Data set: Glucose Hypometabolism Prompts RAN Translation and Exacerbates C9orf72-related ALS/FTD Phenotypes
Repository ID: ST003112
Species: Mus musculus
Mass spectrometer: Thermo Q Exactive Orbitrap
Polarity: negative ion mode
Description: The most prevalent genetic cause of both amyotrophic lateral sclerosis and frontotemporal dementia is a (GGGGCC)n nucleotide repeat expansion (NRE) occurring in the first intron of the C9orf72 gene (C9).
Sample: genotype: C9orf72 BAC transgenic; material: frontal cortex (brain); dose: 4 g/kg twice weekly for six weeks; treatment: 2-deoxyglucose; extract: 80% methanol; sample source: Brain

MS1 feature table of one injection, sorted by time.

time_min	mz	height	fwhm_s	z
0.61	125.900	2.9e4	16	-
0.63	105.019	8.8e4	23	-
0.95	125.900	3.6e4	23	-
1.15	125.900	3.1e4	16	-
1.24	105.019	7.7e4	5	-
1.29	125.900	3.1e4	11	-
1.45	94.980	3.9e5	93	-
1.49	127.004	6.9e4	10	-
1.49	125.900	3.5e4	11	-
1.65	125.900	2.9e4	5	-
1.81	125.900	3.4e4	15	-
1.84	135.031	2.9e4	23	-
1.90	434.265	1.8e5	14	1
1.90	374.244	1.3e5	13	1
1.92	116.934	7.2e4	411	-
1.92	313.078	4.8e4	18	1
1.94	376.968	1.6e5	10	1
1.94	127.004	6.8e4	25	-
1.94	298.943	2.8e4	8	-
1.94	169.834	2.7e4	23	-
1.94	167.836	2.7e4	26	-
1.96	250.976	5.0e4	10	-
1.96	125.900	4.0e4	10	-
1.99	239.060	1.2e5	21	-
2.03	369.980	5.3e4	9	-
2.03	282.948	2.7e4	8	-
2.05	105.019	8.5e4	46	-
2.05	135.031	2.8e4	9	-
2.07	114.936	1.4e5	10	-
2.07	211.134	3.9e4	44	-
2.09	174.829	5.7e4	48	-
2.09	367.233	4.3e4	13	-
2.09	365.033	2.8e4	12	-
2.14	239.129	3.1e5	9	1
2.14	195.139	2.8e4	10	-
2.16	274.979	1.9e5	8	-
2.16	165.041	1.1e5	14	-
2.16	125.900	4.2e4	19	-
2.16	309.192	3.3e4	10	-
2.18	233.046	2.1e5	8	-
2.18	225.062	6.2e4	10	-
2.18	305.160	2.7e4	14	-
2.20	236.096	4.2e4	9	-
2.22	297.147	1.3e5	9	1
2.22	383.228	7.9e4	10	1
2.22	166.018	2.9e4	6	-
2.24	293.176	2.3e5	10	1
2.29	135.031	3.2e4	23	-
2.31	114.936	1.3e5	12	-
2.31	201.149	4.9e4	10	-
2.31	244.137	3.1e4	10	-
2.35	255.010	8.2e4	9	-
2.37	170.979	3.0e4	8	-
2.39	187.134	6.8e4	17	-
2.39	127.004	6.1e4	22	-
2.39	325.186	2.8e4	16	-
2.39	119.030	2.7e4	13	-
2.42	162.982	1.6e5	8	-
2.44	118.992	5.1e4	8	-
2.44	213.150	2.9e4	24	-
2.46	215.129	4.1e4	12	-
2.46	181.050	3.9e4	16	-
2.46	125.900	3.8e4	11	-
2.46	227.041	2.7e4	8	-
2.48	114.936	1.3e5	9	-
2.48	229.144	4.9e4	20	-
2.48	351.217	4.5e4	16	-
2.48	217.144	3.1e4	16	-
2.50	199.134	5.3e4	24	-
2.53	144.045	8.2e4	9	-
2.53	249.032	6.1e4	8	-
2.55	173.118	1.8e5	11	1
2.55	363.018	1.2e5	12	1
2.55	148.061	4.6e4	9	-
2.57	114.936	1.2e5	29	-
2.59	118.918	9.0e4	56	-
2.64	329.190	8.9e4	12	1
2.64	221.082	4.8e4	12	-
2.64	199.043	3.6e4	9	-
2.66	201.113	6.2e4	15	-
2.66	177.092	2.9e4	24	-
2.68	230.997	1.4e5	11	-
2.68	327.120	3.8e4	13	-
2.68	174.056	3.8e4	23	-
2.70	122.061	4.3e4	13	-
2.73	125.900	3.5e4	11	-
2.75	136.040	1.9e5	12	1
2.75	108.045	1.3e5	16	-
2.75	119.030	2.8e4	36	-
2.77	187.007	6.5e4	8	-
2.79	277.123	9.2e4	15	1
2.79	213.026	8.3e4	9	-
2.81	149.001	8.1e4	8	-
2.81	127.004	5.2e4	13	-
2.81	204.981	3.3e4	7	-
2.84	138.020	3.7e5	13	1
2.86	342.228	4.0e4	12	-
2.86	163.076	2.8e4	11	-
2.88	185.118	5.8e4	31	-
2.88	303.138	5.8e4	7	-
2.88	353.233	5.7e4	8	-
2.88	277.155	4.2e4	9	-
2.88	374.175	2.9e4	7	-
2.88	314.197	2.8e4	24	-
2.90	144.992	6.4e4	7	-
2.90	241.073	6.1e4	13	-
2.90	243.171	6.0e4	7	-
2.90	125.097	3.9e4	5	-
2.90	512.268	3.4e4	24	1
2.90	201.149	3.3e4	5	-
2.90	168.103	3.2e4	8	-
2.90	175.025	2.9e4	19	-
2.93	159.102	1.9e5	16	1
2.93	321.095	1.7e5	7	-
2.93	187.097	7.4e4	24	-
2.93	189.113	4.8e4	9	-
2.93	183.102	4.2e4	11	-
2.93	358.223	3.5e4	11	-
2.93	596.287	3.4e4	9	-
2.93	348.148	3.1e4	5	-
2.93	211.097	2.7e4	45	-
2.95	145.087	1.7e5	9	-
2.95	369.228	8.0e4	13	1
2.95	148.040	6.2e4	17	-
2.95	175.097	3.4e4	15	-
2.97	228.160	4.8e4	9	-
2.97	125.900	4.6e4	23	-
2.97	316.213	4.6e4	13	-
3.01	185.028	3.3e5	18	-
3.06	199.061	6.5e4	18	-
3.10	186.031	3.3e4	17	-
3.13	155.071	8.7e4	22	-
3.15	114.990	1.9e5	4	-
3.15	360.239	1.0e5	22	-
3.15	207.012	5.4e4	18	-
3.15	213.006	4.2e4	12	-
3.17	211.010	3.6e5	18	-
3.17	112.953	2.8e5	4	-
3.17	216.033	9.4e4	18	-
3.19	113.017	3.8e5	5	-
3.19	356.103	4.8e4	23	-
3.21	112.821	8.8e4	8	-
3.21	135.031	3.2e4	66	-
3.21	183.066	2.7e4	18	-
3.23	112.967	5.0e4	9	-
3.23	125.900	4.8e4	8	-
3.23	201.918	4.4e4	9	-
3.23	212.014	2.7e4	14	-
3.25	112.998	1.8e5	12	-
3.25	165.055	5.8e4	19	-
3.25	101.002	3.0e4	19	-
3.25	361.242	2.7e4	20	-
3.27	112.952	4.2e5	4	-
3.27	112.978	2.0e5	20	-
3.27	196.967	2.8e4	9	-
3.29	182.045	2.2e5	24	-
3.29	152.978	1.3e5	12	-
3.29	197.963	8.5e4	14	-
3.29	264.934	5.4e4	11	-
3.29	213.964	4.1e4	9	-
3.32	172.991	1.2e5	14	-
3.32	105.019	9.5e4	66	-
3.32	285.031	8.0e4	14	-
3.32	122.022	6.6e4	24	-
3.32	125.900	6.3e4	10	-
3.32	170.944	4.4e4	12	-
3.36	127.004	5.9e4	33	-
3.36	193.108	3.1e4	24	-
3.38	234.981	3.7e4	12	-
3.40	146.966	3.1e4	94	-
3.40	156.012	3.1e4	105	-
3.42	181.062	1.3e5	21	-
3.42	271.057	4.8e4	19	-
3.42	109.030	3.9e4	25	-
3.42	132.868	3.5e4	24	-
3.42	355.075	3.5e4	19	-
3.42	210.962	2.9e4	15	-
3.44	112.972	1.2e5	6	-
3.46	201.113	3.0e4	102	-
3.48	116.035	2.3e5	133	-
3.48	134.894	8.5e4	21	-
3.48	163.051	3.3e4	10	-
3.50	112.954	3.7e5	11	-
3.50	304.078	3.2e4	21	-
3.50	280.957	2.7e4	93	-
3.52	287.002	1.3e5	21	-
3.52	224.894	8.0e4	11	-
3.52	143.915	3.0e4	32	-
3.54	160.897	2.6e5	15	-
3.54	162.894	2.5e5	15	-
3.54	120.901	1.4e5	15	-
3.54	164.891	7.5e4	16	-
3.54	222.897	7.1e4	13	-
3.56	354.105	4.6e4	24	-
3.59	301.104	1.8e5	21	1
3.61	241.083	2.0e5	21	1
3.63	105.019	7.8e4	8	-
3.63	277.059	5.8e4	19	-
3.63	199.007	3.8e4	15	-
3.69	112.953	6.8e4	8	-
3.69	158.910	6.0e4	66	-
3.69	112.955	4.8e4	15	-
3.72	119.030	3.1e4	20	-
3.72	174.023	3.1e4	17	-
3.76	125.900	4.5e4	21	-
3.78	145.014	3.0e4	40	-
3.80	205.035	2.8e5	20	1
3.85	186.113	3.1e4	38	-
3.85	139.088	2.9e4	26	-
3.85	211.072	2.8e4	17	-
3.87	142.996	3.6e4	97	-
3.89	171.012	4.6e4	16	-
3.92	248.079	4.8e4	23	-
3.96	129.030	1.5e5	14	-
3.96	164.035	5.8e4	59	-
3.96	308.100	4.9e4	22	-
3.98	188.986	1.8e5	14	1
3.98	119.030	3.0e4	23	-
4.03	159.066	1.5e5	18	1
4.03	135.031	2.9e4	47	-
4.08	206.082	3.0e4	30	-
4.10	219.175	4.8e4	116	1
4.10	173.986	3.4e4	14	-
4.12	87.020	1.6e5	16	-
4.12	202.108	5.7e4	28	-
4.12	125.900	4.7e4	24	-
4.12	236.092	4.3e4	31	-
4.21	237.061	2.7e4	14	-
4.26	132.982	6.3e4	191	-
4.26	143.991	3.5e4	103	-
4.28	149.944	2.8e4	95	-
4.30	111.009	1.7e5	67	-
4.30	112.982	3.2e4	27	-
4.30	187.061	2.8e4	31	-
4.32	165.055	5.9e4	22	-
4.37	122.072	3.0e4	103	-
4.41	119.030	3.2e4	43	-
4.41	168.999	2.7e4	19	-
4.46	193.072	5.4e4	15	-
4.48	222.026	9.7e4	20	1
4.48	133.050	3.9e4	15	-
4.50	166.051	1.9e5	17	1
4.52	261.134	2.9e4	23	-
4.55	227.067	2.4e5	16	1
4.57	287.088	1.7e5	16	1
4.57	172.098	5.8e4	28	-
4.57	290.063	3.9e4	16	-
4.57	242.013	3.1e4	15	-
4.59	263.044	8.2e4	16	-
4.61	111.015	3.7e4	15	-
4.64	174.829	5.2e4	84	-
4.66	111.017	4.1e4	11	-
4.68	193.023	9.1e4	13	-
4.68	151.012	6.6e4	15	-
4.70	170.833	2.9e5	48	1
4.70	168.836	1.8e5	89	-
4.70	83.014	1.1e5	15	-
4.70	112.017	6.7e4	13	-
4.70	197.022	4.6e4	13	-
4.70	112.988	4.0e4	5	-
4.75	133.992	4.4e4	15	-
4.75	235.104	2.9e4	11	-
4.79	295.068	9.8e4	19	-
4.84	192.066	9.0e4	21	-
4.84	203.092	7.3e4	16	-
4.84	315.106	4.5e4	12	-
4.84	147.066	4.5e4	17	-
4.88	147.946	6.0e4	94	-
4.90	114.936	1.5e5	101	-
4.90	125.900	6.2e4	58	-
4.90	277.110	4.1e4	13	-
4.92	220.065	4.5e4	19	-
4.97	333.007	9.6e4	13	1
4.97	159.102	7.4e4	18	-
5.05	203.997	2.8e4	17	-
5.07	241.119	2.9e4	18	-
5.09	381.009	3.4e4	18	-
5.12	161.045	1.7e5	32	-
5.12	205.035	1.2e5	21	-
5.12	215.994	8.8e4	36	-
5.12	201.124	6.2e4	12	-
5.12	135.031	4.1e4	23	-
5.12	237.091	4.0e4	16	-
5.12	188.002	3.1e4	11	-
5.12	391.021	2.9e4	66	-
5.14	112.989	3.0e4	27	-
5.14	157.062	2.7e4	35	-
5.16	123.902	2.0e5	171	-
5.16	364.106	3.0e4	14	-
5.16	213.149	2.7e4	11	-
5.18	188.093	9.8e4	13	-
5.18	134.041	8.5e4	8	-
5.18	125.900	6.3e4	17	-
5.18	442.123	6.1e4	11	-
5.18	134.039	5.4e4	19	-
5.18	366.015	5.2e4	16	-
5.18	130.033	5.1e4	14	-
5.18	168.066	4.1e4	5	-
5.18	163.040	4.0e4	108	-
5.18	816.255	3.4e4	7	-
5.18	504.221	3.3e4	19	-
5.19	424.078	4.9e4	16	-
5.19	152.986	4.5e4	12	-
5.19	200.002	4.3e4	12	-
5.19	348.040	3.5e4	11	-
5.21	312.095	2.7e5	17	1
5.21	326.084	1.5e5	16	-
5.21	326.142	8.4e4	13	-
5.21	134.088	7.4e4	7	-
5.21	266.101	6.2e4	10	-
5.21	309.096	5.2e4	14	-
5.21	118.969	4.1e4	30	-
5.21	615.189	3.7e4	14	-
5.21	121.004	3.2e4	13	-
5.21	238.994	2.9e4	7	-
5.23	441.119	3.2e5	12	-
5.23	126.936	1.8e5	10	-
5.23	237.124	9.9e4	34	-
5.23	636.163	9.4e4	16	-
5.23	370.074	8.8e4	18	-
5.23	149.028	6.9e4	12	-
5.23	173.045	6.1e4	20	-
5.23	350.071	5.4e4	14	-
5.23	324.048	5.3e4	11	-
5.23	436.195	5.3e4	14	-
5.23	178.018	5.0e4	18	-
5.23	272.057	4.7e4	18	-
5.23	409.117	4.3e4	22	-
5.23	328.063	4.1e4	13	-
5.23	112.922	3.7e4	44	-
5.23	126.056	3.4e4	14	-
5.23	141.011	2.9e4	56	-
5.23	211.134	2.8e4	50	-
5.25	637.159	3.3e5	18	1
5.25	267.086	1.7e5	14	-
5.25	81.530	1.7e5	17	-
5.25	128.933	1.2e5	12	-
5.25	216.013	9.6e4	38	-
5.25	288.072	9.6e4	16	-
5.25	116.972	9.0e4	143	-
5.25	364.067	8.8e4	14	-
5.25	380.083	8.3e4	13	-
5.25	197.057	6.3e4	13	-
5.25	185.039	6.1e4	12	-
5.25	555.168	6.1e4	12	-
5.25	83.025	5.9e4	165	-
5.25	452.136	5.1e4	12	-
5.25	356.121	5.0e4	17	-
5.25	466.101	4.8e4	20	-
5.25	719.163	4.4e4	24	-
5.25	455.189	4.0e4	10	-
5.25	325.307	3.5e4	7	-
5.25	122.022	3.1e4	24	-
5.25	332.061	3.1e4	13	-
5.25	326.922	2.9e4	16	-
5.27	135.044	3.8e5	20	-
5.27	808.269	2.8e5	14	1
5.27	498.141	1.3e5	12	1
5.27	178.051	9.0e4	14	-
5.27	170.997	8.9e4	28	-
5.27	159.052	7.8e4	13	-
5.27	107.036	7.7e4	17	-
5.27	807.271	7.2e4	11	-
5.27	352.105	6.7e4	28	-
5.27	231.135	6.0e4	18	-
5.27	302.084	4.9e4	19	-
5.27	222.048	4.4e4	13	-
5.27	148.044	3.9e4	14	-
5.27	119.039	3.3e4	120	-
5.27	506.081	3.1e4	11	-
5.27	333.028	3.1e4	17	-
5.27	350.113	2.9e4	7	-
5.27	82.946	2.8e4	6	-
5.27	292.085	2.7e4	12	-
5.29	111.020	3.8e5	5	-
5.29	156.991	2.9e5	305	-
5.29	408.113	2.7e5	22	-
5.29	231.044	1.8e5	16	1
5.29	430.095	1.3e5	25	1
5.29	185.057	1.1e5	16	-
5.29	195.029	7.4e4	14	-
5.29	559.182	7.4e4	13	-
5.29	446.069	3.8e4	18	-
5.29	197.026	3.3e4	7	-
5.29	266.070	3.3e4	14	-
5.29	127.076	2.9e4	7	-
5.29	294.029	2.9e4	10	-
5.31	114.031	5.3e4	16	-
5.31	424.088	4.7e4	20	-
5.31	639.161	3.5e4	18	-
5.31	127.897	3.5e4	59	-
5.31	187.061	3.1e4	11	-
5.33	530.279	4.2e4	29	-
5.33	119.030	3.8e4	48	-
5.35	143.021	4.0e4	44	-
5.35	271.105	3.7e4	64	-
5.35	139.040	2.7e4	42	-
5.35	247.118	2.7e4	11	-
5.37	392.138	3.3e5	11	1
5.37	391.142	1.1e5	10	-
